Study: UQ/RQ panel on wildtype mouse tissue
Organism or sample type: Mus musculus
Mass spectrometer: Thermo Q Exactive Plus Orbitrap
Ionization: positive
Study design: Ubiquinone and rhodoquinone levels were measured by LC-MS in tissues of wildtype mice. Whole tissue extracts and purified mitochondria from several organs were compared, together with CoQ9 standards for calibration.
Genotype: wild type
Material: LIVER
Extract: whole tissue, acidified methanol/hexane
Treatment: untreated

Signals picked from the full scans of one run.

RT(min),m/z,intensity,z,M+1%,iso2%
9.46,837.617,2.0e4,-,-,-
9.46,942.709,1.9e4,-,-,-
9.46,861.628,1.7e4,-,-,-
9.46,619.435,1.6e4,-,-,-
9.47,925.694,4.5e4,1,57,65
9.47,916.694,3.3e4,-,-,-
9.47,839.666,3.2e4,-,-,-
9.47,929.670,3.1e4,-,-,-
9.47,899.735,3.1e4,-,-,-
9.47,855.637,2.8e4,-,-,-
9.47,813.615,2.5e4,-,-,-
9.47,655.491,2.4e4,-,-,-
9.47,872.761,2.3e4,-,-,-
9.47,942.727,2.1e4,-,-,-
9.47,842.698,2.0e4,1,64,-
9.47,834.598,1.9e4,-,-,-
9.47,944.715,1.8e4,-,-,-
9.47,827.610,1.8e4,-,-,-
9.47,675.498,1.6e4,-,-,-
9.47,669.429,2.0e4,-,-,-
9.47,827.595,1.7e4,-,-,-
9.47,969.726,1.6e4,-,-,-
9.48,638.608,1.9e4,-,-,-
9.49,924.750,2.9e4,-,-,-
9.49,952.724,1.8e4,-,-,-
9.49,601.533,1.6e4,-,-,-
9.50,739.501,1.7e4,-,-,-
9.50,864.655,1.7e4,-,-,-
9.50,840.684,1.7e4,-,-,-
9.51,675.509,1.6e4,-,-,-
9.51,835.594,2.0e4,-,-,-
9.51,839.673,2.1e4,-,-,-
9.51,947.693,2.0e4,-,-,-
9.51,752.516,1.9e4,-,-,-
9.52,969.731,1.7e4,-,-,-
9.53,813.617,2.4e4,-,-,-
9.53,645.452,2.0e4,-,-,-
9.53,944.720,1.9e4,-,-,-
9.53,773.570,1.9e4,-,-,-
9.53,930.681,1.7e4,-,-,-
9.53,861.622,1.6e4,-,-,-
9.53,924.760,4.1e4,-,-,-
9.53,927.712,3.0e4,1,64,-
9.53,945.733,2.7e4,-,-,-
9.53,671.468,2.6e4,-,-,-
9.53,825.592,2.3e4,-,-,-
9.53,840.670,2.3e4,-,-,-
9.53,727.452,2.3e4,-,-,-
9.53,732.545,1.7e4,-,-,-
9.53,635.455,1.7e4,-,-,-
9.53,757.573,1.6e4,-,-,-
9.53,810.595,2.5e4,-,-,-
9.53,767.532,2.0e4,-,-,-
9.54,890.667,2.8e4,-,-,-
9.54,791.548,1.8e4,-,-,-
9.54,672.535,1.7e4,-,-,-
9.54,871.735,4.8e4,-,-,-
9.54,887.692,4.8e4,-,-,-
9.54,941.715,4.7e4,1,50,80
9.54,929.664,4.5e4,-,-,-
9.54,811.593,4.1e4,-,-,-
9.54,841.694,4.1e4,1,58,-
9.54,927.697,4.0e4,-,-,-
9.54,940.740,3.9e4,-,-,-
9.54,785.581,3.9e4,-,-,-
9.54,610.592,3.6e4,-,-,-
9.54,916.691,3.6e4,-,-,-
9.54,863.658,3.6e4,-,-,-
9.54,839.660,3.4e4,-,-,-
9.54,857.665,3.4e4,1,68,-
9.54,647.471,3.4e4,1,51,-
9.54,855.633,3.3e4,-,-,-
9.54,799.573,3.3e4,-,-,-
9.54,949.690,3.2e4,-,-,-
9.54,926.698,3.0e4,-,-,-
9.54,629.478,2.8e4,-,-,-
9.54,645.443,2.6e4,-,-,-
9.54,835.590,2.5e4,1,57,-
9.54,673.487,2.5e4,-,-,-
9.54,657.511,2.5e4,-,-,-
9.54,853.604,2.4e4,-,-,-
9.54,683.429,2.3e4,-,-,-
9.54,775.576,2.2e4,-,-,-
9.54,630.784,2.2e4,-,-,-
9.54,819.602,2.2e4,-,-,-
9.54,659.529,2.2e4,-,-,-
9.54,843.718,2.1e4,-,-,-
9.54,675.499,2.1e4,-,-,-
9.54,614.810,2.0e4,-,-,-
9.54,954.739,1.9e4,-,-,-
9.54,821.601,1.9e4,-,-,-
9.54,771.587,1.8e4,-,-,-
9.54,833.601,1.8e4,-,-,-
9.54,653.469,1.8e4,-,-,-
9.54,861.640,1.7e4,-,-,-
9.54,689.519,1.7e4,-,-,-
9.54,628.606,1.7e4,-,-,-
9.54,715.515,1.6e4,-,-,-
9.54,635.461,1.8e4,-,-,-
9.55,753.518,1.7e4,-,-,-
9.55,726.456,2.3e4,-,-,-
9.55,737.548,1.9e4,-,-,-
9.55,619.439,1.7e4,-,-,-
9.56,837.606,2.2e4,-,-,-
9.56,757.582,1.8e4,-,-,-
9.56,833.590,1.6e4,-,-,-
9.56,880.654,1.7e4,-,-,-
9.56,813.609,2.7e4,-,-,-
9.56,669.420,2.6e4,-,-,-
9.56,810.597,2.5e4,-,-,-
9.56,855.645,2.4e4,1,60,-
9.57,783.574,2.8e4,-,-,-
9.57,631.478,2.2e4,-,-,-
9.57,942.707,1.8e4,-,-,-
9.57,840.687,1.8e4,-,-,-
9.57,953.729,1.8e4,-,-,-
9.57,952.715,1.6e4,-,-,-
9.57,925.700,4.3e4,-,-,-
9.57,899.734,2.3e4,-,-,-
9.57,755.561,1.8e4,1,65,-
9.58,903.669,1.8e4,-,-,-
9.59,879.647,2.4e4,-,-,-
9.59,693.472,1.9e4,1,39,-
9.59,683.429,1.9e4,-,-,-
9.59,732.549,1.8e4,-,-,-
9.60,621.437,2.8e4,-,-,-
9.60,649.449,2.6e4,-,-,-
9.60,839.667,2.5e4,-,-,-
9.60,929.677,2.2e4,-,-,-
9.60,677.477,2.1e4,-,-,-
9.60,877.732,1.7e4,-,-,-
9.60,967.711,1.7e4,-,-,-
9.60,944.712,1.6e4,-,-,-
9.60,929.658,1.9e4,-,-,-
9.60,834.591,1.7e4,-,-,-
9.60,605.419,1.7e4,-,-,-
9.61,750.524,1.7e4,-,-,-
9.61,751.531,1.7e4,-,-,-
9.62,645.454,2.1e4,-,-,-
9.62,639.411,2.0e4,-,-,-
9.62,953.707,1.6e4,-,-,-
9.62,879.625,2.6e4,-,-,-
9.62,940.743,3.5e4,-,-,-
9.62,857.667,3.1e4,-,-,-
9.62,929.668,2.8e4,-,-,-
9.62,890.663,2.8e4,-,-,-
9.62,783.579,2.7e4,-,-,-
9.62,927.699,2.6e4,-,-,-
9.62,926.703,2.5e4,-,-,-
9.62,632.645,2.1e4,-,-,-
9.62,880.659,2.0e4,-,-,-
9.62,773.566,2.0e4,-,-,-
9.62,888.748,1.6e4,-,-,-
9.63,841.696,2.8e4,1,68,-
9.63,673.487,2.2e4,-,-,-
9.63,619.439,1.9e4,-,-,-
9.63,872.748,1.7e4,-,-,-
9.63,610.592,3.0e4,-,-,-
9.63,632.640,2.0e4,-,-,-
9.63,807.574,2.6e4,-,-,-
9.63,927.716,2.4e4,-,-,-
9.63,813.612,2.3e4,-,-,-
9.64,825.577,1.7e4,-,-,-
9.64,924.764,3.7e4,-,-,-
9.65,899.751,2.9e4,-,-,-
9.65,837.600,2.5e4,-,-,-
9.65,945.733,2.5e4,1,56,-
9.65,926.725,2.5e4,-,-,-
9.65,944.720,2.1e4,-,-,-
9.65,769.569,2.1e4,-,-,-
9.65,809.610,2.0e4,-,-,-
9.65,781.560,1.9e4,-,-,-
9.65,610.598,2.2e4,-,-,-
9.65,880.656,1.8e4,-,-,-
9.66,813.625,1.6e4,-,-,-
9.66,813.616,2.8e4,-,-,-
9.66,837.614,1.8e4,1,77,-
9.66,906.664,3.6e4,-,-,-
9.66,941.714,3.2e4,-,-,-
9.66,916.690,3.1e4,-,-,-
9.66,951.699,2.5e4,-,-,-
9.66,645.455,2.2e4,-,-,-
9.66,953.724,2.1e4,-,-,-
9.66,967.717,2.0e4,-,-,-
9.66,877.739,1.9e4,-,-,-
9.66,944.724,1.8e4,-,-,-
9.66,635.457,1.8e4,-,-,-
9.66,969.727,1.7e4,1,69,73
9.67,925.692,4.3e4,-,-,-
9.67,899.736,2.9e4,-,-,-
9.67,890.665,2.9e4,-,-,-
9.67,926.710,2.3e4,-,-,-
9.67,801.593,2.3e4,-,-,-
9.67,799.570,2.3e4,-,-,-
9.67,859.668,1.9e4,-,-,-
9.67,737.550,1.9e4,-,-,-
9.67,797.570,1.8e4,-,-,-
9.67,631.473,1.6e4,-,-,-
9.67,952.719,1.6e4,-,-,-
9.67,657.506,2.1e4,-,-,-
9.67,858.673,1.8e4,-,-,-
9.67,835.593,2.3e4,1,68,-
9.67,683.431,1.8e4,-,-,-
9.68,659.528,1.6e4,-,-,-
9.68,890.682,2.8e4,-,-,-
9.68,899.749,2.4e4,-,-,-
9.68,773.570,2.1e4,-,-,-
9.68,649.446,1.9e4,-,-,-
9.68,801.603,1.9e4,-,-,-
9.68,827.603,1.7e4,-,-,-
9.68,855.637,2.7e4,-,-,-
9.69,788.515,1.8e4,-,-,-
9.69,942.713,1.8e4,-,-,-
9.69,696.653,2.2e4,-,-,-
9.70,914.741,3.3e4,-,-,-
9.70,925.713,3.0e4,-,-,-
9.70,903.668,2.3e4,-,-,-
9.70,658.513,2.3e4,1,56,-
9.70,616.586,4.3e4,-,-,-
9.70,641.364,1.8e4,-,-,-
9.70,651.441,2.9e4,-,-,-
9.70,679.479,2.8e4,-,-,-
9.70,737.500,2.3e4,-,-,-
9.70,608.386,2.2e4,-,-,-
9.71,650.430,3.1e4,-,-,-
9.71,677.461,2.3e4,-,-,-
9.71,672.521,2.2e4,-,-,-
9.71,797.577,3.9e4,-,-,-
9.71,652.445,3.7e4,1,58,-
9.71,794.580,3.3e4,-,-,-
9.71,830.572,3.2e4,-,-,-
9.71,650.437,2.4e4,-,-,-
9.71,826.921,2.3e4,-,-,-
9.71,886.450,3.9e4,-,-,-
9.71,771.430,3.5e4,-,-,-
9.71,831.413,3.0e4,-,-,-
9.71,796.002,2.9e4,-,-,-
9.71,872.738,2.6e4,-,-,-
9.71,629.553,2.0e4,-,-,-
9.71,869.727,4.9e4,-,-,-
9.71,726.509,4.7e4,1,43,-
9.71,820.575,4.2e4,-,-,-
9.71,718.536,4.1e4,1,49,-
9.71,898.749,3.7e4,-,-,-
9.71,882.486,3.3e4,-,-,-
9.71,861.965,3.2e4,-,-,-
9.71,871.724,2.9e4,-,-,-
9.71,924.927,2.7e4,-,-,-
9.71,755.567,2.0e4,-,-,-
9.72,837.626,5.0e4,-,-,-
9.72,883.920,2.9e4,-,-,-
9.72,611.626,2.9e4,-,-,-
9.72,832.455,2.7e4,-,-,-
9.72,679.464,2.3e4,-,-,-
9.72,644.493,2.2e4,-,-,-
9.72,829.011,1.8e4,-,-,-
9.72,851.449,5.0e4,-,-,-
9.72,920.732,5.0e4,-,-,-
9.72,923.385,4.6e4,-,-,-
9.72,773.541,4.0e4,-,-,-
9.72,754.553,3.9e4,-,-,-
9.72,922.744,3.5e4,-,-,-
9.72,610.128,3.3e4,-,-,-
9.72,915.709,3.0e4,-,-,-
9.72,912.951,2.8e4,-,-,-
9.72,763.005,2.5e4,-,-,-
9.72,915.932,2.4e4,-,-,-
9.72,605.543,2.0e4,-,-,-
9.72,974.377,4.5e4,-,-,-
9.72,601.527,4.3e4,-,-,-
9.72,824.963,3.6e4,-,-,-
9.72,623.135,2.3e4,-,-,-
9.72,797.441,5.0e4,-,-,-
9.72,961.892,4.0e4,-,-,-
9.72,947.894,3.7e4,-,-,-
9.72,952.888,3.5e4,-,-,-
9.72,632.771,3.5e4,-,-,-
9.72,935.923,3.1e4,-,-,-
9.72,918.729,2.7e4,-,-,-
9.72,702.535,1.6e4,-,-,-
9.73,817.443,4.2e4,-,-,-
9.73,892.425,4.1e4,-,-,-
9.73,943.382,3.8e4,-,-,-
9.73,619.308,3.6e4,-,-,-
9.73,663.337,3.3e4,-,-,-
9.73,631.770,2.9e4,-,-,-
9.73,956.386,4.3e4,-,-,-
9.73,809.930,4.2e4,-,-,-
9.73,943.904,4.1e4,-,-,-
9.73,917.929,3.6e4,-,-,-
9.73,925.913,3.4e4,-,-,-
9.73,609.133,3.0e4,-,-,-
9.73,619.134,2.3e4,-,-,-
9.73,629.130,2.1e4,-,-,-
9.73,911.934,5.1e4,1,85,-
9.73,743.437,5.0e4,-,-,-
9.73,954.403,4.8e4,-,-,-
9.73,802.809,4.3e4,-,-,-
9.73,897.932,4.2e4,1,61,-
9.73,928.925,3.9e4,-,-,-
9.73,936.913,3.9e4,-,-,-
9.73,816.992,3.7e4,-,-,-
9.73,986.354,4.7e4,-,-,-
9.73,942.394,4.6e4,-,-,-
9.73,963.345,4.5e4,-,-,-
9.73,932.923,4.4e4,-,-,-
9.73,965.375,4.4e4,-,-,-
9.73,942.911,4.3e4,-,-,-
9.73,951.881,4.1e4,-,-,-
9.73,818.980,3.2e4,-,-,-
9.73,965.891,3.2e4,-,-,-
9.73,994.378,2.7e4,-,-,-
9.73,699.428,2.0e4,-,-,-
9.74,983.363,5.1e4,-,-,-
9.74,901.912,5.0e4,-,-,-
9.74,932.409,4.9e4,-,-,-
9.74,926.411,4.7e4,-,-,-
9.74,879.946,4.6e4,-,-,-
9.74,888.944,4.4e4,-,-,-
9.74,963.377,4.3e4,-,-,-
9.74,970.881,4.2e4,-,-,-
9.74,961.863,3.9e4,-,-,-
9.74,941.907,3.7e4,-,-,-
9.74,880.928,3.6e4,-,-,-
9.74,608.635,3.3e4,-,-,-
9.74,892.948,3.2e4,-,-,-
9.74,632.636,2.9e4,-,-,-
9.74,778.004,2.9e4,-,-,-
9.74,730.557,2.8e4,-,-,-
9.74,883.942,5.0e4,1,75,-
9.74,913.911,4.9e4,-,-,-
9.74,930.923,4.9e4,-,-,-
9.74,975.365,4.9e4,-,-,-
9.74,801.478,4.6e4,-,-,-
9.74,923.927,4.5e4,-,-,-
9.74,898.935,4.3e4,2,121,-
9.74,915.932,4.3e4,1,91,-
9.74,881.927,4.1e4,-,-,-
9.74,952.902,4.0e4,-,-,-
9.74,810.951,3.4e4,-,-,-
9.74,803.147,3.1e4,-,-,-
9.74,962.894,3.0e4,-,-,-
9.74,609.640,2.7e4,-,-,-
9.74,788.010,2.6e4,-,-,-
9.74,610.240,2.6e4,-,-,-
9.74,816.982,4.9e4,1,71,-
9.74,954.388,4.9e4,-,-,-
9.74,939.391,4.2e4,-,-,-
9.74,985.375,3.9e4,-,-,-
9.74,770.991,3.4e4,-,-,-
9.74,990.379,3.4e4,-,-,-
9.74,902.932,3.3e4,-,-,-
9.74,728.552,3.1e4,-,-,-
9.74,633.636,2.5e4,-,-,-
9.74,814.996,4.9e4,-,-,-
9.74,868.953,4.7e4,-,-,-
9.74,914.940,4.6e4,-,-,-
9.74,831.962,4.5e4,-,-,-
9.74,767.976,4.5e4,-,-,-
9.74,698.428,3.6e4,-,-,-
9.74,983.383,3.5e4,-,-,-
9.74,995.393,3.1e4,-,-,-
9.74,647.494,2.6e4,-,-,-
9.75,829.445,5.1e4,2,138,-
9.75,904.937,5.1e4,-,-,-
9.75,860.964,5.1e4,-,-,-
9.75,844.973,5.0e4,-,-,-
9.75,859.950,4.5e4,-,-,-
9.75,956.892,4.4e4,-,-,-
9.75,828.986,4.3e4,-,-,-
9.75,614.630,4.0e4,-,-,-
9.75,816.010,4.0e4,-,-,-
9.75,964.893,4.0e4,-,-,-
9.75,845.965,3.9e4,-,-,-
9.75,893.929,3.9e4,-,-,-
9.75,786.999,3.7e4,-,-,-
9.75,765.064,3.6e4,-,-,-
9.75,771.993,3.6e4,-,-,-
9.75,937.923,3.4e4,-,-,-
9.75,774.559,3.1e4,-,-,-
9.75,953.901,3.1e4,-,-,-
9.75,782.998,3.0e4,-,-,-
9.75,799.970,2.8e4,2,143,-
9.75,778.398,2.4e4,-,-,-
9.75,924.409,5.1e4,2,89,-
9.75,918.432,4.8e4,-,-,-
9.75,858.958,4.4e4,1,77,-
9.75,956.374,4.3e4,-,-,-
9.75,614.623,4.0e4,-,-,-
9.75,846.968,4.0e4,-,-,-
9.75,798.465,4.0e4,-,-,-
9.75,940.919,3.7e4,-,-,-
9.75,826.948,3.7e4,-,-,-
9.75,747.569,3.6e4,-,-,-
9.75,886.934,3.5e4,-,-,-
9.75,625.397,2.1e4,-,-,-
9.75,719.538,2.0e4,-,-,-
9.75,630.625,2.0e4,-,-,-
9.75,626.511,4.9e4,-,-,-
9.75,688.499,2.9e4,-,-,-
